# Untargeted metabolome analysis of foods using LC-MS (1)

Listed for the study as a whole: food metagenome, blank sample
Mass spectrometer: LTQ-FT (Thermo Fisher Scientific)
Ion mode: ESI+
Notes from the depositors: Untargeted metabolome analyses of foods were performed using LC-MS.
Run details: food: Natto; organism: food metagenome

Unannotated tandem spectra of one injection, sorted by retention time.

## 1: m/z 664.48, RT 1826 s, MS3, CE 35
MZ=305.2645|INT=10, MZ=323.1935|INT=18, MZ=355.3352|INT=6, MZ=417.0912|INT=7, MZ=422.3603|INT=17, MZ=424.8389|INT=4, MZ=425.4893|INT=5, MZ=452.3479|INT=100, MZ=533.5569|INT=7, MZ=551.3834|INT=13, MZ=565.4749|INT=92, MZ=618.4815|INT=9, MZ=619.7271|INT=5, MZ=636.4617|INT=83, MZ=646.4655|INT=32, MZ=647.3035|INT=15

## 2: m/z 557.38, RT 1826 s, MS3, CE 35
MZ=195.0422|INT=3, MZ=212.0925|INT=6, MZ=226.1530|INT=10, MZ=240.1098|INT=9, MZ=241.1452|INT=8, MZ=258.1632|INT=6, MZ=305.1798|INT=10, MZ=310.2441|INT=2, MZ=323.2784|INT=19, MZ=327.1313|INT=5, MZ=328.1683|INT=20, MZ=345.2290|INT=41, MZ=346.1920|INT=5, MZ=355.2134|INT=17, MZ=363.3099|INT=5, MZ=424.3467|INT=13, MZ=442.2855|INT=6, MZ=443.2249|INT=8, MZ=452.2693|INT=100, MZ=453.4526|INT=3, MZ=460.2551|INT=90, MZ=461.3145|INT=2, MZ=470.3098|INT=31, MZ=495.1647|INT=4, MZ=539.3389|INT=55, MZ=540.4348|INT=5

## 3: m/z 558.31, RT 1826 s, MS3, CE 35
MZ=195.0483|INT=4, MZ=212.0888|INT=4, MZ=213.1428|INT=3, MZ=226.1172|INT=12, MZ=240.0552|INT=9, MZ=241.0706|INT=15, MZ=258.1404|INT=8, MZ=305.2740|INT=12, MZ=306.1634|INT=5, MZ=310.1176|INT=3, MZ=323.2310|INT=24, MZ=324.1631|INT=5, MZ=327.3934|INT=6, MZ=328.2409|INT=23, MZ=329.1946|INT=7, MZ=345.2297|INT=57, MZ=346.1901|INT=18, MZ=355.2183|INT=19, MZ=356.1850|INT=6, MZ=363.1088|INT=8, MZ=424.3494|INT=12, MZ=425.4332|INT=6, MZ=442.2801|INT=7, MZ=443.3362|INT=9, MZ=444.2252|INT=3, MZ=452.3010|INT=100, MZ=453.3083|INT=45, MZ=460.2464|INT=91, MZ=461.3345|INT=34, MZ=470.2871|INT=33, MZ=471.2999|INT=12, MZ=488.3318|INT=3, MZ=495.4354|INT=3, MZ=521.3564|INT=3, MZ=539.3358|INT=62, MZ=540.3128|INT=32

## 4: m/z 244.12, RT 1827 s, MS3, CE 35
MZ=128.9221|INT=2, MZ=130.0467|INT=12, MZ=147.0674|INT=100, MZ=226.5129|INT=23, MZ=227.1962|INT=88

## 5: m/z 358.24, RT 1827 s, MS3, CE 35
MZ=146.9611|INT=7, MZ=244.1865|INT=12, MZ=324.2637|INT=7, MZ=340.1975|INT=100, MZ=341.1581|INT=41

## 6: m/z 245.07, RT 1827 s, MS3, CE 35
MZ=69.9265|INT=23, MZ=147.9566|INT=100, MZ=199.1136|INT=12, MZ=227.0923|INT=65

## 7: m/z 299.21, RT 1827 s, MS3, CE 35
MZ=169.3465|INT=2, MZ=186.0657|INT=19, MZ=240.1058|INT=17, MZ=253.3279|INT=8, MZ=264.0995|INT=6, MZ=270.8953|INT=7, MZ=281.1965|INT=100, MZ=282.1404|INT=80

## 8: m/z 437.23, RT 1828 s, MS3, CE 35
MZ=137.8358|INT=2, MZ=225.0959|INT=51, MZ=243.1603|INT=100, MZ=314.0865|INT=2, MZ=322.1025|INT=5, MZ=332.2613|INT=31, MZ=340.1815|INT=17, MZ=350.2799|INT=7, MZ=419.2910|INT=45

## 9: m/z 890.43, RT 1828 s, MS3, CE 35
MZ=332.6044|INT=4, MZ=355.3763|INT=3, MZ=375.4625|INT=4, MZ=401.3350|INT=4, MZ=409.3036|INT=3, MZ=419.4307|INT=13, MZ=437.3000|INT=39, MZ=443.3912|INT=8, MZ=454.1288|INT=4, MZ=472.2223|INT=4, MZ=497.5032|INT=4, MZ=500.4085|INT=9, MZ=518.4825|INT=10, MZ=536.2820|INT=4, MZ=551.5208|INT=3, MZ=629.3098|INT=3, MZ=648.3781|INT=4, MZ=666.5826|INT=15, MZ=747.5704|INT=3, MZ=767.5777|INT=5, MZ=775.6844|INT=3, MZ=785.6028|INT=21, MZ=803.5711|INT=15, MZ=826.5128|INT=2, MZ=844.7381|INT=4, MZ=853.9623|INT=4, MZ=854.9720|INT=18, MZ=862.5408|INT=7, MZ=872.3636|INT=100, MZ=873.4886|INT=18

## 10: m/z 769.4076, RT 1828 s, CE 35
MZ=557.3679|INT=100

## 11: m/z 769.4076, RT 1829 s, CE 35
MZ=557.3769|INT=100, MZ=558.3477|INT=61

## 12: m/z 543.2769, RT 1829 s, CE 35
MZ=245.1059|INT=100, MZ=299.2505|INT=20, MZ=358.3408|INT=5, MZ=372.3030|INT=3, MZ=453.3224|INT=2, MZ=524.4933|INT=3, MZ=525.3487|INT=3, MZ=533.8089|INT=2
